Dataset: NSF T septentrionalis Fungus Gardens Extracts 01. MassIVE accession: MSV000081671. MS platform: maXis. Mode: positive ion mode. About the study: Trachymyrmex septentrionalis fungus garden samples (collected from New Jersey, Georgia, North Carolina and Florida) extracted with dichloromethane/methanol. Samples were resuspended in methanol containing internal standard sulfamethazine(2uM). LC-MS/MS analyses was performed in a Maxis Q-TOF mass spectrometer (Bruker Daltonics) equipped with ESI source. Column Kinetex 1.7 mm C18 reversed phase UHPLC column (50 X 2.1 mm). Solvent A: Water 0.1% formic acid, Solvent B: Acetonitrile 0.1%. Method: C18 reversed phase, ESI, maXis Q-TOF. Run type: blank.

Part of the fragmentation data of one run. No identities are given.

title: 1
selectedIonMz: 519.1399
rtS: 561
mass: [299.0626,281.0507,326.9694,344.9731,300.0591,301.0556,282.0427,221.0873,359.0414,207.0309,283.0263,282.0849,346.9766,266.9974,341.0105,361.0284,269.0019,284.0243]
RelativeIntensity: [100,48,31,29,26,18,16,13,12,11,11,10,10,9,7,7,7,6]

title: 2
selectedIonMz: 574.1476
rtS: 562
mass: [574.1457,239.0712,269.0005,302.0553,298.0856,475.2741,407.2146,241.0827,357.0623,349.9799,240.0758,237.8683,498.9598,417.0373,286.0011,536.4641,293.2880,223.0610]
RelativeIntensity: [100,29,28,17,17,15,14,13,13,13,13,12,11,11,11,11,10,9]

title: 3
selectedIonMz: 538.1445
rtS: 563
mass: [299.0625,225.0408,281.0502,415.0341,300.0587,223.0617,400.9769,226.0428,357.0634,495.2813,344.9718,191.0072,223.1293,299.3084,359.0306,500.3760,417.0323,282.2777]
RelativeIntensity: [100,82,52,52,44,44,23,22,21,21,18,17,17,16,15,14,14,13]

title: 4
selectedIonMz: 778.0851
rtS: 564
mass: [693.9919,695.0044,355.0688,444.1597,375.0832,299.2650,695.9949,525.7977,689.2202,462.9679,607.5445,638.8749]
RelativeIntensity: [100,13,11,5,5,5,5,5,5,4,4,4]

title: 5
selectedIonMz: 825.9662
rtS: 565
mass: [825.9640,821.9966,271.0686,775.9942,665.4843,284.8112,329.1096,335.1176,243.9726,476.7131,335.2475,509.0234,519.2666,541.2978,822.0568,730.4059,581.9557,502.9533]
RelativeIntensity: [100,28,14,13,13,12,11,11,9,9,9,9,9,8,8,8,8,8]

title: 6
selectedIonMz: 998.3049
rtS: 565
mass: [355.0716,357.0703,359.0232,299.0608,429.0987,223.0653,356.0697,431.0887,281.0513,415.0378,286.0116,300.0600,632.9008,225.0433,445.1120,181.9490,355.3420,371.0968]
RelativeIntensity: [100,45,39,38,24,22,20,19,18,16,14,14,13,13,11,11,11,10]

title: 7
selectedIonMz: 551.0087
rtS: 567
mass: [371.1010,432.4678,296.2582,549.5016,217.0777,299.0616,454.8882,229.2116,166.0271,282.2647,479.4494,355.0638,366.3626,305.2534,241.0006,338.9626,461.6788,281.2907]
RelativeIntensity: [100,99,93,93,91,82,79,77,76,75,73,69,68,67,66,66,65,64]

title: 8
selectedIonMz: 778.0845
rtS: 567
mass: [693.9932,694.9933,299.0639,355.0690,282.2860,496.3224,541.8174,429.1218,184.8850,438.7695,191.0863,513.9658,285.0185,505.0691,217.0443,565.5261,698.9497,482.2817]
RelativeIntensity: [100,25,19,19,12,10,10,10,9,9,9,9,8,8,8,8,8,7]

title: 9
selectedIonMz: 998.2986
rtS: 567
mass: [355.0699,429.0896,357.0673,359.0282,371.0968,299.0609,300.0625,372.1091,430.0802,374.0756,360.0215,373.1000,296.1240,504.1173,356.0616,445.1095,904.8010,379.8573]
RelativeIntensity: [100,57,48,46,43,32,27,23,23,22,21,20,19,17,15,14,14,13]

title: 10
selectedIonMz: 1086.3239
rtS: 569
mass: [355.0685,299.0658,357.0633,359.0224,1083.7053,429.0899,371.1056,239.0996,237.0740,393.0143,698.9636,430.0926,446.1235,431.1087,329.3257,626.5542,395.0092,564.0582]
RelativeIntensity: [100,60,37,33,31,28,27,22,21,20,20,19,16,16,15,15,15,15]

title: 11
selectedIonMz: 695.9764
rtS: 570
mass: [693.1097,694.1172,579.5333,403.2419,488.3200,321.0684,188.1136,184.0143,568.0406,601.5281,399.2282,296.0053,528.8235,307.1930,234.1712,577.5208,595.4625,449.6931]
RelativeIntensity: [100,95,30,20,19,19,16,16,15,15,14,13,13,13,13,13,12,12]

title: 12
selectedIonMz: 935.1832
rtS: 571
mass: [933.1859,935.1701,361.0103,418.0287,933.4807,908.2288,196.8615,355.8893,405.9657,609.9795,617.5242,420.0364,729.9445,470.2007,472.6817,453.1855,298.8952,773.6255]
RelativeIntensity: [100,77,10,10,10,9,9,9,9,9,8,8,8,8,8,8,8,8]

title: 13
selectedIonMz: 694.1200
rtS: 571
mass: [694.1241,417.2425,418.0612,597.4799,281.0197,676.7020,282.1086,675.4759,575.5026,328.0684,238.9828,595.5195,303.0601,462.8307,480.9443,691.5293,692.6050,184.8894]
RelativeIntensity: [100,19,19,15,12,12,12,11,11,11,10,10,9,9,9,8,8,8]

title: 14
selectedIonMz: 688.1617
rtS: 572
mass: [418.9899,400.9852,344.9693,490.0594,357.0479,359.0293,419.9927,417.0276,420.9949,301.0616,415.0368,239.1125,225.0430,355.0731,477.0184,281.0643,403.9730,637.0986]
RelativeIntensity: [100,44,43,43,41,37,36,35,32,27,24,23,23,23,23,22,22,20]

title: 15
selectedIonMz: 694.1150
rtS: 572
mass: [694.1124,492.0785,285.8241,307.1139,291.2219,278.3312,302.0616,475.2987,478.8832,692.4084,362.1101,492.6800,659.9080,692.4837,536.9781,483.0574,411.3164,439.3363]
RelativeIntensity: [100,13,12,11,10,9,8,8,8,8,8,8,8,8,7,7,7,7]

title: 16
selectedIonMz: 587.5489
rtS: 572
mass: [587.5543,383.1997,427.1765,423.0291,473.2239,508.9813,583.6119,365.3864,311.2708,404.9807,313.2791,253.9011,483.0504,529.3328,505.9850]
RelativeIntensity: [100,12,12,12,12,11,11,10,10,9,9,9,7,7,5]

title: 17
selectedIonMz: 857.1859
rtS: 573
mass: [857.1871,355.0688,357.0680,223.0619,372.1008,233.1744,435.1824,371.1035,227.0397,285.0056,483.2839,297.0782,853.5593,406.7394,431.0862,854.5484,268.0032,579.5295]
RelativeIntensity: [100,19,18,11,10,9,8,6,6,6,6,5,5,5,5,5,5,5]

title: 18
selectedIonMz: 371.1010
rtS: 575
mass: [285.0121,299.0594,266.9958,268.9778,269.9779,286.0061,300.0643,287.0036,283.0251,250.9736,303.0174,225.0522,325.0038,271.1379,282.0564,226.0416,369.2378,301.0586]
RelativeIntensity: [100,80,54,46,46,45,37,34,33,32,23,21,15,15,14,14,14,13]

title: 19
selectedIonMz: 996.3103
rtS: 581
mass: [355.0710,371.0980,431.0852,356.0776,429.0847,373.0831,341.0119,448.1050,299.0639,359.0229,223.0669,360.0290,225.0388,430.1000,266.9901,304.0178,587.5522,858.1798]
RelativeIntensity: [100,36,32,30,28,26,22,21,20,17,17,15,15,13,13,13,13,12]

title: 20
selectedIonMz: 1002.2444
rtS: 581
mass: [355.0710,429.0877,299.0586,489.0582,356.0769,373.0950,431.0816,359.0241,563.0715,223.0668,281.0517,360.0232,476.0039,415.0323,343.0195,372.1046,371.0995,433.0737]
RelativeIntensity: [100,61,52,52,44,39,39,38,31,30,27,23,23,23,22,22,20,20]

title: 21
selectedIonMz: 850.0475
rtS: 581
mass: [808.0007,355.0705,299.0627,429.0893,223.0638,808.9962,359.0273,356.0685,281.0502,225.0437,300.0616,371.1007,285.0120,297.0835,430.0881]
RelativeIntensity: [100,50,26,20,16,13,12,10,8,8,6,5,5,5,5]

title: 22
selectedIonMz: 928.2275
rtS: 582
mass: [355.0692,415.0342,924.0125,359.0303,357.0508,416.0357,223.0647,371.1006,356.0705,299.0639,925.0145,360.0303,341.0155,429.0849,433.0549,225.0432,285.0051,361.0253]
RelativeIntensity: [100,92,80,73,54,45,39,32,31,30,29,26,25,22,22,21,20,20]

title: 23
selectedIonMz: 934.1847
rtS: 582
mass: [934.1831,361.0298,359.0309,360.0240,355.0685,358.0562,415.0463,416.0349,432.0864,284.0267,489.0473,357.0605,223.0613,431.0864,356.0684,402.9861,417.0305,477.0052]
RelativeIntensity: [100,13,9,9,8,7,7,6,6,5,5,5,5,5,4,4,4,4]

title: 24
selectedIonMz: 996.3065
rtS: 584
mass: [355.0686,356.0724,359.0253,429.0972,341.0158,285.0074,300.0623,360.0199,299.0616,357.0672,857.1790,283.0264,373.0811,858.1758,361.0203,371.1031,301.0597,268.9954]
RelativeIntensity: [100,36,36,30,21,21,17,17,14,14,13,12,12,11,11,10,10,9]

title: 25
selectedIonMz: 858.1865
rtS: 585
mass: [858.1868,355.0705,357.0646,356.0677,431.0859,299.0627,225.0467,361.0356,224.0633,374.1008,358.0671,285.0022,430.0913,341.0184,223.0581,376.0775,286.0122,360.0275]
RelativeIntensity: [100,20,20,18,15,8,7,7,7,6,6,5,5,4,4,4,4,4]

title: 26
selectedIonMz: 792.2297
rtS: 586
mass: [355.0675,299.0613,371.0999,373.0797,430.0914,357.0696,360.0194,359.0257,429.0945,356.0722,237.0795,415.2713,226.0807,313.0959,505.0212,605.5433,287.0070,603.5226]
RelativeIntensity: [100,34,24,23,22,20,20,17,17,16,14,14,10,10,10,9,9,9]

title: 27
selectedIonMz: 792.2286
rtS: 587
mass: [355.0703,299.0638,429.0907,356.0715,237.0810,300.0589,359.0253,357.0732,286.0087,524.2916,359.0569,285.0258,415.0258,636.9298,239.0728,373.0810,431.0980,224.0593]
RelativeIntensity: [100,37,30,28,24,16,14,13,12,12,12,11,11,11,10,10,9,9]

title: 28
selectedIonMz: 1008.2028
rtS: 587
mass: [1008.2024,491.0542,429.0850,445.1278,415.0350,1006.2424,430.0932,299.0663,357.0733,344.0894,507.0794,301.0563,417.0593,344.0232,470.8645,522.1422,615.5150,578.3567]
RelativeIntensity: [100,48,24,21,20,20,20,19,18,17,17,16,16,16,16,16,15,15]

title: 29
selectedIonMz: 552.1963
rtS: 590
mass: [299.0598,225.0465,285.0139,355.0685,223.0655,266.9958,281.0530,239.0969,359.0194,357.0733,286.0024,283.0407,296.2561,300.0604,483.1865,268.9785,267.9966,527.8749]
RelativeIntensity: [100,83,76,72,65,58,43,41,28,24,24,21,20,17,17,17,16,16]

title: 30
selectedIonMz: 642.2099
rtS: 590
mass: [355.0706,237.0794,299.0620,285.0093,356.0700,225.0442,359.0266,223.0655,360.0266,281.0517,357.0706,373.0807,239.0790,300.0637,267.0004,238.0802,341.0165,371.0999]
RelativeIntensity: [100,88,61,44,37,24,24,19,15,15,14,13,13,13,13,11,11,9]

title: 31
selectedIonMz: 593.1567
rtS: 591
mass: [299.0602,355.0689,285.0092,266.9978,356.0713,268.9807,239.0935,281.0479,240.0966,418.9910,344.9756,400.9890,286.0116,283.0275,357.0709,326.9659,223.0742,402.9855]
RelativeIntensity: [100,82,69,47,40,37,29,24,22,20,18,17,16,15,13,13,11,11]

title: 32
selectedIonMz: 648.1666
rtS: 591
mass: [648.1685,357.0704,358.0665,301.0631,239.0770,237.0828,356.0663,238.0820,300.0642,361.0278,288.0069,359.0684,225.0421,362.0289,299.0621,302.0562,240.0819,268.9958]
RelativeIntensity: [100,68,46,39,37,31,30,29,24,24,20,18,18,17,17,16,16,15]

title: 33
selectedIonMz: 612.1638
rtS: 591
mass: [355.0702,299.0612,225.0424,285.0089,223.0631,281.0517,356.0670,300.0634,266.9959,373.0818,286.0056,227.0226,239.0928,287.0052,224.0650,357.0650,344.9702,301.0599]
RelativeIntensity: [100,88,49,36,31,27,26,17,17,12,11,11,11,10,10,10,9,8]

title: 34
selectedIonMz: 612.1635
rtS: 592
mass: [355.0691,299.0609,223.0655,225.0443,356.0691,300.0660,285.0084,281.0507,357.0690,266.9992,286.0126,301.0623,227.0238,297.0820,303.0189,226.0456,373.0833,374.0771]
RelativeIntensity: [100,91,62,61,40,33,27,26,18,16,15,13,12,11,10,8,8,7]

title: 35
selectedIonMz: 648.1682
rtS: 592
mass: [648.1677,357.0677,362.0286,358.0673,239.0793,356.0761,238.0767,300.0658,301.0615,361.0261,237.0816,299.0657,287.0092,225.0532,227.0385,359.0722,223.0623,305.0168]
RelativeIntensity: [100,59,54,49,46,39,38,34,33,30,23,22,20,17,16,12,12,12]

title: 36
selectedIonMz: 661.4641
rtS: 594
mass: [661.4631,489.3533,490.3598,407.2369,548.4689,550.4895,298.9153,270.9201,405.9483,495.2635,619.9000,419.2747,373.2919,397.2900,276.8204,565.5027,552.3322,346.9745]
RelativeIntensity: [100,20,18,13,13,13,12,11,11,11,11,10,9,9,9,9,8,8]

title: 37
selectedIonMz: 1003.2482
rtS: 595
mass: [415.0364,355.0721,416.0390,475.0037,563.0787,341.0175,489.0514,476.0067,361.0262,430.0879,356.0725,359.0271,491.0540,223.0621,372.1012,371.1049,431.0797,360.0304]
RelativeIntensity: [100,65,42,34,33,29,28,25,22,22,21,20,19,18,17,17,16,16]

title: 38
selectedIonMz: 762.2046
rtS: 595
mass: [355.0698,299.0640,356.0679,223.0628,359.0321,341.0149,400.9808,418.9944,489.0620,415.0311,429.0841,401.9801,300.0632,225.0452,227.0166,267.0018,430.0734,360.0226]
RelativeIntensity: [100,70,53,47,37,32,31,31,31,27,25,25,24,23,17,16,16,16]

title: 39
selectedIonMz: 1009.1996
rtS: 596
mass: [1007.2000,357.0683,1009.1956,688.0943,359.0262,190.9034,924.8652,207.0941,566.1148,905.4000,793.3833,341.0197,563.4169,668.9642,249.1783,494.2375,719.9388,842.3833]
RelativeIntensity: [100,40,39,19,17,15,15,14,14,14,14,13,13,13,13,13,13,13]

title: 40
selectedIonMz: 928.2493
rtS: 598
mass: [355.0697,924.0150,356.0701,357.0710,429.0895,359.0299,299.0645,225.0451,223.0653,371.0991,281.0546,925.0109,430.0900,226.0455,431.1005,361.0180,360.0231,297.0855]
RelativeIntensity: [100,73,36,36,26,24,20,20,19,19,17,16,13,11,10,9,9,8]

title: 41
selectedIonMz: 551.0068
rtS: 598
mass: [355.0758,211.1844,453.9918,296.2564,549.3942,450.9759,385.4712,281.3005,505.0453,404.9298,283.0415,228.2119,497.2719,210.1775,545.9477,527.8677,237.1503,261.0677]
RelativeIntensity: [100,74,65,59,49,48,46,41,39,37,36,35,35,34,29,28,28,28]

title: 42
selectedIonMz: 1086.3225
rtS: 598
mass: [355.0692,237.0810,429.0869,1084.2125,371.1021,356.0749,281.0550,1083.2375,446.1317,297.0817,239.1039,359.0221,300.0727,357.0675,430.0892,445.1423,268.9973,881.9790]
RelativeIntensity: [100,57,42,40,35,31,29,29,25,21,18,18,17,17,15,15,15,15]

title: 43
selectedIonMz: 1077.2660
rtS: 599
mass: [355.0684,415.0398,356.0763,418.9944,489.0553,371.1004,357.0705,299.0623,359.0281,653.1150,361.0279,240.0966,374.0741,638.0900,490.0650,430.0876,563.0818,474.9910]
RelativeIntensity: [100,46,41,39,37,35,33,31,27,26,24,23,23,23,22,21,21,20]

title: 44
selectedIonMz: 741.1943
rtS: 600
mass: [299.0614,359.0285,239.0957,415.0362,281.0508,341.0175,355.0697,300.0615,225.0427,360.0309,344.9768,416.0377,301.0585,285.0085,361.0275,326.9685,282.0527,221.0861]
RelativeIntensity: [100,58,27,22,22,21,18,17,16,15,14,12,12,11,10,9,8,7]

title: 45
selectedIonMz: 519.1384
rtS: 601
mass: [299.0630,344.9760,281.0493,300.0634,301.0596,326.9681,225.0437,282.0495,283.0379,345.9781,266.9993,359.0312,221.0904,239.0911,265.0185,341.0135,226.0385,415.0308]
RelativeIntensity: [100,31,28,26,20,17,15,14,14,13,11,10,8,7,7,7,7,6]

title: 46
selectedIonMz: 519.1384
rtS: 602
mass: [299.0610,344.9744,281.0510,300.0623,301.0663,285.0042,225.0412,359.0348,266.9989,345.9746,282.0550,326.9658,328.9702,207.0263,342.0297,416.0287,341.0203,302.0763]
RelativeIntensity: [100,43,28,25,24,16,16,12,11,11,11,10,8,8,7,7,6,6]

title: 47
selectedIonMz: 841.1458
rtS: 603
mass: [782.1907,783.1926,781.1877,784.2039,477.0034,355.0659,345.0021,441.6727,841.1494,349.2593,223.0704,489.0687,415.0432,303.0564,413.2930,618.1705,357.0279,422.9974]
RelativeIntensity: [100,64,60,46,35,27,18,17,16,16,16,14,14,14,13,13,13,12]

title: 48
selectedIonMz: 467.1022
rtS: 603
mass: [467.1010,361.0251,227.0358,363.0247,343.0189,360.0290,228.0312,226.0421,300.0740,308.2935,345.0133,362.0290,359.0247,223.0726,342.0053,409.1625,301.0671,346.9927]
RelativeIntensity: [100,22,10,8,7,7,6,5,5,5,5,5,5,4,4,4,4,4]

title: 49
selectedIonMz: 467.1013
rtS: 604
mass: [467.1023,361.0305,343.0131,360.0305,362.0319,326.9884,300.0703,342.9849,227.0434,299.0545,287.0125,363.0187,343.0443,209.0309,227.9853,399.0306,301.0695,344.9820]
RelativeIntensity: [100,32,18,15,14,8,8,6,6,6,6,5,5,5,4,4,4,4]

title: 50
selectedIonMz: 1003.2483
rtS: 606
mass: [355.0691,415.0367,359.0330,357.0517,429.0911,356.0708,489.0540,416.0400,299.0638,341.0195,360.0305,431.0704,371.0963,297.0820,418.9947,372.0990,223.0625,417.0343]
RelativeIntensity: [100,85,76,65,42,35,32,32,31,28,26,24,24,18,18,17,16,15]

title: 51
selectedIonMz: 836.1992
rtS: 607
mass: [808.0041,299.0606,355.0702,415.0386,223.0639,477.0015,474.9985,359.0269,418.9914,564.0750,373.0751,493.0235,429.0807,356.0731,809.0223,808.0547,221.0841,360.0285]
RelativeIntensity: [100,84,77,77,67,64,55,49,47,36,34,34,33,32,32,31,30,30]

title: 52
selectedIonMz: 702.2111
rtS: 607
mass: [355.0708,299.0634,356.0665,341.0190,285.0092,223.0631,429.0937,343.7929,344.0126,659.2272,300.0917,361.9334,603.5556,243.1929,213.0092,357.0775,241.0977,281.2633]
RelativeIntensity: [100,46,28,27,25,22,19,16,15,15,15,15,15,14,14,13,13,13]

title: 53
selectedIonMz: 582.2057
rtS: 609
mass: [237.0795,238.0813,239.0764,310.3071,223.0630,311.0986]
RelativeIntensity: [100,19,13,5,4,4]

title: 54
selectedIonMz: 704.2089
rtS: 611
mass: [355.0694,359.0277,299.0630,356.0723,285.0084,225.0433,429.0914,361.0212,341.0273,357.0766,223.0622,281.0547,227.0385,266.9993,226.0460,373.0759,300.0587,701.5010]
RelativeIntensity: [100,64,45,39,29,27,26,25,22,15,14,14,13,12,12,11,11,11]

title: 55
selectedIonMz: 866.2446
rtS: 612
mass: [355.0682,299.0570,237.0817,429.0833,356.0687,357.0576,372.1027,301.0600,371.1016,359.0349,415.0363,271.1884,373.0917,238.0801,225.0744,374.0853,502.1927,430.1180]
RelativeIntensity: [100,34,29,25,20,13,11,11,11,10,10,9,9,9,8,8,8,7]

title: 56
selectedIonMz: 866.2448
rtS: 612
mass: [355.0674,299.0609,356.0716,429.0880,285.0111,281.0486,237.0773,373.0987,300.0623,360.0284,359.0309,225.0380,415.0422,223.0627,341.0193,357.0679,430.1025,238.0762]
RelativeIntensity: [100,40,40,29,26,24,24,23,23,23,22,22,22,20,19,16,16,14]

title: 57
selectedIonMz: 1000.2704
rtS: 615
mass: [355.0727,359.0281,429.0876,281.0476,299.0617,371.1033,372.0940,356.0698,361.0273,431.0828,357.0669,223.0577,267.0005,554.0091,300.0588,445.1130,239.0922,527.3814]
RelativeIntensity: [100,89,57,39,30,30,29,29,27,24,23,22,22,20,19,19,16,15]

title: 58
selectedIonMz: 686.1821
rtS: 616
mass: [299.0627,355.0708,225.0450,223.0639,285.0086,281.0508,359.0248,356.0701,429.0920,207.0289,430.0848,227.0232,226.0447,301.0578,357.0627,300.0632,373.0794,224.0655]
RelativeIntensity: [100,98,51,51,37,30,24,22,19,13,13,12,12,12,11,10,10,10]

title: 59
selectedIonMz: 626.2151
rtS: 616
mass: [355.0705,299.0629,359.0308,285.0094,223.0626,356.0731,225.0443,281.0517,266.9988,300.0636,357.0709,286.0110,341.0139,226.0446,301.0583,287.0083,268.9773,360.0361]
RelativeIntensity: [100,63,51,41,41,37,30,30,24,23,19,14,12,10,10,10,10,9]

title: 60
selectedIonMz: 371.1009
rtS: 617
mass: [285.0090,268.9761,266.9985,299.0701,283.0821,269.0259,301.0679,309.1667,328.9073,281.0559,287.0220,269.9837,250.9715,268.0092,288.9720,224.0240,300.0536]
RelativeIntensity: [100,67,53,20,17,14,13,12,11,11,10,10,10,10,10,9,6]

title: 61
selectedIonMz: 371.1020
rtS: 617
mass: [285.0074,299.0569,286.0121,266.9970,268.9856,303.0192,248.9899,300.0695,240.1223,287.0065,240.1026,250.9768,269.9709,265.0156,267.8911,248.8825,267.9976,266.9017]
RelativeIntensity: [100,57,40,34,33,30,28,26,23,22,20,18,17,12,11,11,10,9]

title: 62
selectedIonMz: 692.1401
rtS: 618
mass: [692.1338,300.0593,358.0718,302.0680,227.0365,634.1656,631.1723,357.0640,690.5023,268.9859,553.3289,224.0693,577.5104,578.5554,225.0455,301.0537,576.5378,637.5350]
RelativeIntensity: [100,33,31,29,27,24,19,19,16,16,13,12,11,11,11,11,11,11]

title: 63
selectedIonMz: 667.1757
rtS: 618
mass: [359.0284,360.0269,299.0603,355.0642,341.0210,356.0683,239.0969,342.0143,225.0439,343.0013,226.0457,281.0493,324.9802,300.0602,285.0080,431.0833,267.0025,357.0775]
RelativeIntensity: [100,39,37,27,27,25,21,18,18,17,15,13,12,11,11,11,9,9]

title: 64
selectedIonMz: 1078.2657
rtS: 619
mass: [355.0713,415.0357,299.0596,371.1028,429.0977,489.0512,373.0823,357.0670,359.0327,356.0727,223.0612,372.1006,563.0787,418.9893,431.0802,475.0072,432.0674,565.0687]
RelativeIntensity: [100,89,77,67,58,56,55,53,47,42,40,36,35,34,33,33,30,29]

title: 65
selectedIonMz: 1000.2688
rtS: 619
mass: [355.0717,299.0643,371.0982,429.0886,356.0700,281.0486,372.0998,223.0644,359.0301,430.0891,357.0650,300.0587,373.0959,431.0832,357.0913,445.1188,286.0079,227.0235]
RelativeIntensity: [100,41,31,29,25,17,17,16,16,14,14,12,12,10,10,9,8,7]

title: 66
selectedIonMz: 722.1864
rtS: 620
mass: [357.0680,361.0265,722.1810,356.0686,239.0790,359.0293,301.0572,355.0700,237.0800,358.0685,238.0837,360.0319,299.0588,359.0639,343.0146,224.0653,302.0584,431.0864]
RelativeIntensity: [100,96,78,66,66,62,59,58,55,51,45,44,39,38,37,32,32,31]

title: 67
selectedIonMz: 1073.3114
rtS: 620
mass: [355.0717,371.1002,356.0726,429.0850,299.0605,357.0688,359.0307,372.1057,431.0862,445.1218,360.0289,430.1016,373.1002,504.1120,361.0226,341.0207,415.0285,281.0461]
RelativeIntensity: [100,43,40,35,33,28,22,21,20,19,18,13,12,12,11,10,10,10]

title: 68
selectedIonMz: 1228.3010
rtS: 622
mass: [371.0938,355.0701,373.1010,1226.3112,372.1045,429.0878,299.0603,431.0895,432.0844,430.0826,356.0716,359.0339,1225.3062,362.0266,433.0789,1228.2975,357.0697,445.1352]
RelativeIntensity: [100,97,97,86,66,65,59,51,50,50,47,47,46,45,43,42,41,40]

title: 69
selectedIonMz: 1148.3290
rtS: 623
mass: [355.0692,371.1006,429.0905,356.0739,445.1172,359.0300,299.0615,373.0995,372.1040,430.0881,415.0346,357.0722,297.0775,239.0938,281.0550,225.0451,489.0601,490.0569]
RelativeIntensity: [100,78,46,32,31,29,29,26,24,23,19,19,17,17,14,13,12,11]

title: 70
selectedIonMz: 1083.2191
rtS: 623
mass: [1083.2200,1081.2203,356.0732,417.0307,225.0558,299.0583,373.0903,434.0641,355.0662,346.9774,301.0602,281.0497,282.0549,910.8066,359.0202,418.0196,891.0356,429.0987]
RelativeIntensity: [100,84,30,24,23,21,17,16,13,13,12,12,11,11,10,10,10,9]

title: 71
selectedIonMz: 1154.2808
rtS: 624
mass: [355.0678,372.1016,357.0698,430.0884,371.1022,356.0670,373.0925,431.0809,299.0603,432.0831,429.0863,490.0529,491.0426,580.1014,505.0876,360.0287,223.0633,579.1060]
RelativeIntensity: [100,57,39,32,30,28,25,25,25,23,22,22,21,21,20,19,18,17]

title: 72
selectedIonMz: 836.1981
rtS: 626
mass: [355.0712,373.0833,475.0038,299.0599,489.0619,420.0080,225.0413,418.9969,807.9956,239.0910,359.0284,477.0013,476.0121,356.0717,490.0508,281.0544,362.0222,298.0823]
RelativeIntensity: [100,54,53,51,50,35,34,33,32,30,30,27,26,26,22,22,22,19]

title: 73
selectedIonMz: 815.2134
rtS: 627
mass: [355.0709,299.0601,359.0277,239.0931,356.0701,300.0608,415.0390,285.0125,225.0419,281.0504,341.0158,360.0253,357.0667,240.0983,361.0225,418.9971,303.0211,221.0856]
RelativeIntensity: [100,74,36,35,29,23,20,19,19,17,15,12,11,10,10,9,8,8]

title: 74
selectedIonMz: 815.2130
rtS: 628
mass: [355.0700,299.0624,239.0941,356.0706,415.0360,359.0283,300.0625,281.0503,285.0105,301.0603,416.0362,225.0409,357.0680,344.9819,221.0817,360.0301,341.0240,267.0011]
RelativeIntensity: [100,58,39,37,34,34,25,20,18,14,13,12,11,11,10,10,10,9]
